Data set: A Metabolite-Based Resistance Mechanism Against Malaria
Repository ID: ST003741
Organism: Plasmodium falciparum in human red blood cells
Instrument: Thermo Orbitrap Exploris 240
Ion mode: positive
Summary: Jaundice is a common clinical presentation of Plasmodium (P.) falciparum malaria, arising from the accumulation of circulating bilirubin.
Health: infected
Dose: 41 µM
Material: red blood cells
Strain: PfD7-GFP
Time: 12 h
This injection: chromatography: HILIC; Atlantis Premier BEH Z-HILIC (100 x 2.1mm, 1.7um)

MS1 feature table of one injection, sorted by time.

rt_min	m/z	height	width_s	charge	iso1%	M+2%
7.40	241.079	5.9e4	4	-	-	-
7.40	90.976	5.0e4	24	-	-	-
7.41	115.123	2.3e5	33	1	8	-
7.41	215.139	2.1e5	6	1	11	-
7.41	217.104	6.9e4	31	-	-	-
7.46	182.165	8.7e4	22	-	-	-
7.46	143.154	5.0e4	36	-	-	-
7.46	116.107	4.4e4	23	-	-	-
7.47	116.070	2.8e5	16	-	-	-
7.49	188.101	1.8e5	3	-	-	-
7.49	246.108	6.7e4	6	-	-	-
7.49	264.844	6.4e4	5	-	-	-
7.49	258.899	6.3e4	4	-	-	-
7.49	242.019	5.1e4	5	-	-	-
7.49	218.113	4.8e4	5	-	-	-
7.50	203.223	3.2e5	7	1	10	-
7.50	103.039	2.2e5	5	-	-	-
7.50	171.149	2.1e5	55	-	-	-
7.50	75.100	2.0e5	5	-	-	-
7.50	230.151	1.5e5	5	-	-	-
7.50	189.052	1.2e5	8	-	-	-
7.50	163.109	9.0e4	4	-	-	-
7.50	102.091	7.3e4	5	-	-	-
7.50	266.151	5.6e4	8	-	-	-
7.50	426.821	5.4e4	4	-	-	-
7.50	317.181	5.0e4	5	-	-	-
7.50	232.810	4.6e4	6	-	-	-
7.50	409.941	4.4e4	4	-	-	-
7.52	79.021	2.7e5	61	-	-	-
7.52	190.143	1.2e5	6	-	-	-
7.52	203.139	8.1e4	6	-	-	-
7.52	448.740	6.8e4	26	-	-	-
7.52	140.995	5.3e4	4	-	-	-
7.52	210.089	4.7e4	7	-	-	-
7.53	188.101	3.7e5	6	-	-	-
7.53	233.078	3.2e5	9	1	10	9
7.53	202.143	1.6e5	6	-	-	-
7.53	321.130	1.2e5	13	-	-	-
7.53	509.876	1.0e5	12	1	21	28
7.53	156.042	8.6e4	9	-	-	-
7.53	241.146	7.9e4	7	-	-	-
7.53	593.837	6.7e4	6	1	21	39
7.53	365.157	5.8e4	13	-	-	-
7.53	696.677	5.6e4	7	-	-	-
7.53	315.156	5.3e4	10	-	-	-
7.53	243.158	4.7e4	6	-	-	-
7.53	371.255	4.4e4	9	-	-	-
7.55	277.104	3.4e5	13	1	12	7
7.55	165.054	1.6e5	8	-	-	-
7.55	425.915	1.5e5	13	1	13	31
7.55	176.128	9.0e4	5	-	-	-
7.55	136.075	5.4e4	11	-	-	-
7.55	677.798	5.3e4	6	-	-	-
7.55	363.071	4.4e4	5	-	-	-
7.57	257.993	4.9e5	13	-	-	-
7.57	264.013	9.5e4	13	-	-	-
7.57	259.991	8.6e4	11	-	-	-
7.57	341.954	8.4e4	12	-	-	-
7.57	347.182	5.4e4	10	-	-	-
7.58	132.102	3.7e5	6	-	-	-
7.58	81.988	1.0e5	6	-	-	-
7.58	401.266	4.3e4	13	-	-	-
7.60	530.281	2.6e5	7	1	30	6
7.60	568.237	1.1e5	7	1	24	-
7.60	60.304	9.1e4	5	-	-	-
7.60	208.890	4.5e4	4	-	-	-
7.61	222.940	2.6e5	4	-	-	-
7.61	260.896	1.6e5	4	-	-	-
7.61	344.857	8.3e4	6	-	-	-
7.61	428.818	5.3e4	6	-	-	-
7.61	700.137	5.1e4	27	-	-	-
7.63	124.928	6.4e4	4	-	-	-
7.63	606.193	4.4e4	7	-	-	-
7.64	300.084	2.1e5	5	-	-	-
7.64	76.039	1.4e5	51	-	-	-
7.64	338.040	8.9e4	5	-	-	-
7.64	753.633	4.4e4	13	-	-	-
7.66	258.996	4.5e4	14	-	-	-
7.66	880.075	4.3e4	11	-	-	-
7.67	230.079	2.1e5	5	-	-	-
7.67	122.927	2.0e5	9	-	-	-
7.67	104.070	1.2e5	4	-	-	-
7.67	290.833	1.1e5	6	-	-	-
7.67	881.573	8.0e4	15	-	-	-
7.67	206.877	6.2e4	13	-	-	-
7.69	879.575	1.8e5	14	-	-	-
7.69	166.950	9.9e4	13	-	-	-
7.69	290.864	7.8e4	9	-	-	-
7.69	144.102	7.6e4	5	-	-	-
7.69	122.918	5.3e4	7	-	-	-
7.69	62.060	5.2e4	8	-	-	-
7.69	295.846	4.4e4	11	-	-	-
7.70	290.855	2.5e5	9	-	-	-
7.70	122.921	2.4e5	7	-	-	-
7.70	86.060	2.1e5	5	-	-	-
7.70	299.100	1.7e5	5	-	-	-
7.70	337.056	1.4e5	4	-	-	-
7.70	375.011	1.3e5	4	-	-	-
7.70	797.614	9.9e4	11	-	-	-
7.70	182.057	9.4e4	5	-	-	-
7.70	458.973	5.8e4	4	-	-	-
7.70	69.855	4.7e4	7	-	-	-
7.72	261.144	4.2e5	5	1	13	-
7.72	378.804	3.5e5	9	-	-	-
7.72	210.882	2.8e5	11	-	-	-
7.72	87.044	2.1e5	4	-	-	-
7.72	112.896	1.9e5	21	-	-	-
7.72	837.593	1.8e5	13	1	61	33
7.72	126.921	1.5e5	11	-	-	-
7.72	882.571	1.4e5	11	1	18	25
7.72	836.594	1.1e5	7	-	-	-
7.72	292.834	8.8e4	10	-	-	-
7.72	122.929	8.6e4	11	-	-	-
7.72	296.841	6.8e4	8	-	-	-
7.72	364.779	4.5e4	25	-	-	-
7.74	630.687	4.7e5	8	1	10	13
7.74	878.575	4.7e5	12	-	-	-
7.74	880.573	4.1e5	12	-	-	-
7.74	714.649	3.3e5	11	1	12	22
7.74	60.304	2.8e5	8	-	-	-
7.74	798.610	2.0e5	13	1	11	19
7.74	280.818	1.5e5	26	-	-	-
7.74	214.084	1.1e5	5	-	-	-
7.74	60.526	1.1e5	8	-	-	-
7.74	282.816	1.0e5	19	-	-	-
7.74	69.633	9.8e4	8	-	-	-
7.74	72.712	7.3e4	10	-	-	-
7.74	114.893	7.0e4	18	-	-	-
7.75	206.879	1.2e5	10	-	-	-
7.75	752.633	5.9e4	8	-	-	-
7.75	838.095	4.5e4	8	1	60	-
7.77	459.307	6.2e4	24	1	28	-
7.78	503.333	4.4e4	23	-	-	-
7.83	442.795	2.1e5	27	-	-	-
7.83	610.717	1.4e5	7	-	-	-
7.83	694.679	9.4e4	8	-	-	-
7.83	528.754	7.9e4	19	-	-	-
7.83	444.793	7.4e4	19	-	-	-
7.83	612.715	7.1e4	7	-	-	-
7.83	532.702	6.3e4	7	-	-	-
7.83	696.677	5.5e4	13	-	-	-
7.83	778.640	5.4e4	11	-	-	-
7.83	357.240	4.8e4	25	-	-	-
7.83	450.738	4.7e4	25	-	-	-
7.83	415.281	4.6e4	11	-	-	-
7.84	132.102	4.6e5	52	-	-	-
7.84	358.834	2.0e5	29	-	-	-
7.84	526.756	1.9e5	19	-	-	-
7.84	190.912	9.8e4	35	-	-	-
7.84	289.141	6.0e4	13	-	-	-
7.84	360.832	5.6e4	29	-	-	-
7.84	397.813	5.0e4	16	-	-	-
7.84	534.699	4.3e4	24	-	-	-
7.86	274.873	4.2e5	31	1	4	22
7.86	233.078	3.1e5	20	1	9	7
7.86	354.816	1.0e5	32	-	-	-
7.86	156.042	9.2e4	17	-	-	-
7.86	270.855	8.3e4	42	-	-	-
7.87	114.066	2.4e5	44	-	-	-
7.87	200.068	1.4e5	7	-	-	-
7.87	355.814	9.8e4	32	-	-	-
7.87	315.156	5.2e4	28	-	-	-
7.87	202.143	4.6e4	13	-	-	-
7.89	271.853	6.9e4	34	-	-	-
7.89	426.821	6.2e4	14	-	-	-
7.89	510.782	5.2e4	12	-	-	-
7.91	368.219	1.5e5	28	-	-	-
7.91	232.810	6.3e4	15	-	-	-
7.91	210.089	5.7e4	25	-	-	-
7.92	256.081	1.7e5	8	1	10	-
7.92	182.057	1.1e5	10	-	-	-
7.92	294.037	5.2e4	19	-	-	-
7.94	104.107	5.7e4	30	-	-	-
7.94	342.860	4.7e4	19	-	-	-
7.94	198.064	4.4e4	28	-	-	-
7.97	118.086	4.2e5	11	-	-	-
7.97	264.844	7.7e4	18	-	-	-
7.98	86.096	9.8e4	116	-	-	-
7.98	266.151	5.8e4	28	-	-	-
8.00	338.842	4.6e4	24	-	-	-
8.00	339.840	4.5e4	24	-	-	-
8.03	118.086	4.3e5	18	-	-	-
8.03	616.176	2.4e5	30	1	41	-
8.03	184.181	1.2e5	29	1	13	-
8.03	210.196	5.1e4	31	-	-	-
8.03	306.151	4.6e4	24	-	-	-
8.04	139.123	1.7e5	31	-	-	-
8.04	307.143	1.5e5	24	1	11	-
8.04	189.052	1.2e5	28	-	-	-
8.04	230.079	1.1e5	6	-	-	-
8.04	287.080	4.5e4	27	-	-	-
8.06	90.091	1.0e5	39	-	-	-
8.06	258.899	8.8e4	24	-	-	-
8.06	125.071	4.7e4	50	-	-	-
8.09	305.148	3.9e5	24	-	-	-
8.09	100.112	1.1e5	30	-	-	-
8.09	144.957	6.5e4	27	-	-	-
8.09	157.133	5.3e4	30	-	-	-
8.09	251.185	4.7e4	29	-	-	-
8.11	88.075	2.2e5	43	-	-	-
8.11	231.170	4.9e4	15	-	-	-
8.11	190.979	4.7e4	26	-	-	-
8.15	293.063	4.5e4	6	-	-	-
8.17	74.097	1.3e5	5	-	-	-
8.17	263.082	5.8e4	10	-	-	-
8.17	112.095	5.7e4	31	-	-	-
8.17	260.106	5.7e4	9	1	25	-
8.18	72.081	2.0e5	31	-	-	-
8.18	186.981	1.8e5	28	1	7	-
8.18	242.158	8.8e4	28	-	-	-
8.18	225.126	4.7e4	29	-	-	-
8.20	239.149	1.8e5	28	-	-	-
8.20	344.227	4.4e4	29	-	-	-
8.21	187.107	9.7e4	11	1	8	-
8.23	130.159	3.5e5	30	-	-	-
8.23	182.165	9.5e4	29	-	-	-
8.23	117.138	5.9e4	28	-	-	-
8.23	103.123	5.2e4	28	-	-	-
8.24	184.985	4.2e5	27	-	-	-
8.24	113.107	2.9e5	33	-	-	-
8.24	115.123	2.5e5	28	-	-	-
8.24	195.123	2.0e5	29	1	11	-
8.24	144.138	5.4e4	28	-	-	-
8.24	167.013	5.1e4	27	-	-	-
8.26	114.091	8.6e4	30	-	-	-
8.26	256.175	8.1e4	27	-	-	-
8.26	300.201	7.8e4	28	1	13	-
8.26	97.076	6.8e4	31	-	-	-
8.26	69.045	6.3e4	31	-	-	-
8.26	143.154	5.6e4	30	-	-	-
8.26	438.378	4.3e4	29	1	27	-
8.26	116.107	4.3e4	30	-	-	-
8.27	261.144	4.1e5	10	1	11	-
8.27	217.104	1.1e5	11	-	-	-
8.27	96.922	9.9e4	5	-	-	-
8.27	172.133	8.4e4	31	-	-	-
8.27	261.131	8.2e4	6	-	-	-
8.27	228.195	7.3e4	28	-	-	-
8.27	168.065	7.0e4	4	-	-	-
8.27	170.117	5.5e4	24	-	-	-
8.27	188.128	5.3e4	29	-	-	-
8.27	174.957	5.2e4	5	-	-	-
8.27	273.138	5.1e4	4	-	-	-
8.27	122.081	5.1e4	6	-	-	-
8.27	168.069	4.3e4	29	-	-	-
8.29	733.995	1.1e5	7	-	-	-
8.29	735.992	8.2e4	7	-	-	-
8.29	160.097	6.0e4	20	-	-	-
8.29	262.128	5.7e4	4	-	-	-
8.29	730.001	4.8e4	7	-	-	-
8.29	737.989	4.4e4	7	-	-	-
8.32	285.047	4.9e5	7	-	-	-
8.32	338.050	3.3e5	7	-	-	-
8.32	287.044	2.8e5	7	-	-	-
8.32	283.050	2.7e5	7	-	-	-
8.32	177.043	2.7e5	7	-	-	-
8.32	179.040	2.4e5	7	-	-	-
8.32	707.075	2.3e5	7	1	7	-
8.32	553.058	1.3e5	7	-	-	-
8.32	552.059	1.3e5	7	-	-	-
8.32	554.056	1.1e5	7	-	-	-
8.32	79.230	9.6e4	6	-	-	-
8.32	79.008	8.5e4	6	-	-	-
8.32	71.037	8.2e4	7	-	-	-
8.32	79.452	7.3e4	6	-	-	-
8.32	88.063	6.8e4	4	-	-	-
8.32	393.050	6.7e4	7	-	-	-
8.32	446.053	6.1e4	6	1	33	55
8.32	391.053	6.1e4	7	1	36	-
8.32	550.062	6.0e4	7	-	-	-
8.32	418.553	5.2e4	7	-	-	-
8.32	875.070	5.2e4	7	1	61	58
8.32	873.074	4.9e4	7	-	-	-
8.32	419.552	4.6e4	7	-	-	-
8.32	444.056	4.6e4	6	1	44	-
8.34	340.047	2.6e5	7	-	-	-
8.34	336.053	1.5e5	7	-	-	-
8.34	721.054	1.1e5	7	-	-	-
8.34	342.044	1.0e5	7	-	-	-
8.34	289.041	9.2e4	7	-	-	-
8.34	551.061	8.7e4	7	-	-	-
8.34	181.037	7.2e4	7	-	-	-
8.34	874.072	5.7e4	6	-	-	-
8.34	872.075	5.4e4	6	-	-	-
8.34	499.055	4.6e4	7	-	-	-
8.34	660.062	4.6e4	7	-	-	-
8.34	556.053	4.6e4	7	1	42	-
8.35	555.055	7.4e4	7	-	-	-
8.35	605.062	4.5e4	7	1	60	89
8.38	118.086	2.0e5	6	-	-	-
8.38	80.947	1.3e5	4	-	-	-
8.40	82.945	3.2e5	4	-	-	-
8.40	718.021	2.5e5	3	-	-	-
8.40	716.024	2.3e5	3	-	-	-
8.40	720.018	2.2e5	3	-	-	-
8.40	722.015	1.2e5	3	-	-	-
8.40	714.027	1.2e5	3	-	-	-
8.40	290.002	1.1e5	3	-	-	-
8.40	343.005	8.6e4	3	-	-	-
8.40	291.999	8.4e4	3	-	-	-
8.40	93.019	7.0e4	3	-	-	-
8.40	345.002	7.0e4	3	-	-	-
8.40	183.996	5.8e4	3	-	-	-
8.40	724.012	5.1e4	3	-	-	-
8.41	96.922	8.1e4	5	-	-	-
8.41	743.761	5.6e4	4	-	-	-
8.43	138.906	4.7e5	5	-	-	-
8.43	256.820	4.6e5	4	-	-	-
8.43	200.859	3.7e5	4	-	-	-
8.43	140.903	3.4e5	5	-	-	-
8.43	254.823	3.3e5	4	-	-	-
8.43	318.773	3.2e5	4	-	-	-
8.43	258.817	2.1e5	4	-	-	-
8.44	526.773	4.7e5	3	-	-	-
8.44	326.805	4.6e5	4	-	-	-
8.44	394.792	4.3e5	3	-	-	-
8.44	462.779	3.6e5	3	-	-	-
8.44	336.833	3.2e5	4	-	-	-
8.44	266.849	2.9e5	3	-	-	-
8.44	264.852	2.6e5	4	-	-	-
8.44	210.888	2.6e5	5	-	-	-
8.44	384.763	2.5e5	3	-	-	-
8.44	121.974	1.8e5	5	-	-	-
8.44	268.104	4.5e4	47	-	-	-
8.46	672.776	4.6e5	5	-	-	-
8.46	596.757	4.0e5	4	-	-	-
8.46	404.821	4.0e5	4	-	-	-
8.46	740.763	3.9e5	4	-	-	-
8.46	594.760	3.5e5	4	-	-	-
8.46	664.744	3.0e5	4	-	-	-
8.46	472.808	2.8e5	5	-	-	-
8.46	346.862	2.8e5	6	-	-	-
8.46	654.715	2.5e5	4	-	-	-
8.46	662.747	2.5e5	4	-	-	-
8.46	150.932	2.4e5	6	-	-	-
8.46	540.795	2.3e5	4	-	-	-
8.46	730.734	2.3e5	3	-	-	-
8.46	732.731	2.2e5	4	-	-	-
8.46	608.782	2.0e5	4	-	-	-
8.46	278.875	1.6e5	6	-	-	-
8.46	666.741	1.4e5	3	-	-	-
8.46	676.770	1.3e5	6	-	-	-
8.46	734.728	9.5e4	4	-	-	-
8.46	64.014	5.5e4	9	-	-	-
8.47	674.773	3.9e5	5	-	-	-
8.47	818.779	3.7e5	8	1	22	76
8.47	752.789	3.4e5	6	-	-	-
8.47	742.760	3.3e5	5	-	-	-
8.47	414.849	2.9e5	6	-	-	-
8.47	482.837	2.5e5	6	-	-	-
8.47	808.750	2.2e5	4	-	-	-
8.47	550.824	1.9e5	5	-	-	-
8.47	810.747	1.9e5	5	-	-	-
8.47	878.735	1.6e5	7	-	-	-
8.47	618.812	1.5e5	6	-	-	-
8.47	876.737	1.3e5	4	-	-	-
8.47	744.757	1.2e5	5	-	-	-
8.47	61.874	1.2e5	6	-	-	-
8.47	686.799	1.1e5	7	-	-	-
8.47	220.924	8.3e4	5	-	-	-
8.47	892.779	7.9e4	7	-	-	-
8.47	868.706	7.9e4	7	-	-	-
8.47	349.183	6.3e4	13	-	-	-
8.47	69.428	5.7e4	6	-	-	-
8.49	132.003	3.1e5	7	-	-	-
8.49	896.795	2.8e5	6	1	39	44
8.49	886.766	2.2e5	8	1	38	-
8.49	799.828	1.7e5	7	-	-	-
8.49	862.801	1.4e5	6	1	71	-
8.49	857.786	1.1e5	7	1	69	-
8.49	790.799	9.7e4	4	-	-	-
8.49	754.786	7.7e4	8	-	-	-
8.49	727.825	7.2e4	7	-	-	-
8.49	755.806	5.4e4	6	-	-	-
8.49	399.307	5.3e4	15	-	-	-
8.49	429.318	4.3e4	15	-	-	-
8.51	105.042	3.7e5	10	-	-	-
8.51	135.003	2.5e5	7	-	-	-
8.51	62.988	2.2e5	6	-	-	-
8.51	867.816	2.2e5	6	1	27	-
8.51	270.977	2.2e5	6	-	-	-
8.51	804.844	1.3e5	6	-	-	-
8.51	731.841	1.1e5	6	-	-	-
8.51	765.835	9.5e4	5	-	-	-
8.51	65.013	9.4e4	8	-	-	-
8.51	267.978	9.4e4	7	-	-	-
8.51	732.840	9.0e4	4	-	-	-
8.51	722.811	6.2e4	7	-	-	-
8.51	78.096	5.9e4	5	-	-	-
8.51	90.732	5.1e4	6	-	-	-
8.51	854.769	5.0e4	6	-	-	-
8.51	668.870	4.6e4	6	-	-	-
8.52	833.822	1.4e5	7	1	40	-
8.52	794.814	1.3e5	6	1	79	-
8.52	70.542	1.0e5	6	-	-	-
8.52	82.026	1.0e5	9	-	-	-
8.52	726.827	9.1e4	6	-	-	-
8.52	697.847	8.2e4	5	-	-	-
8.52	800.330	5.7e4	5	-	-	-
8.54	823.793	9.4e4	8	1	82	-
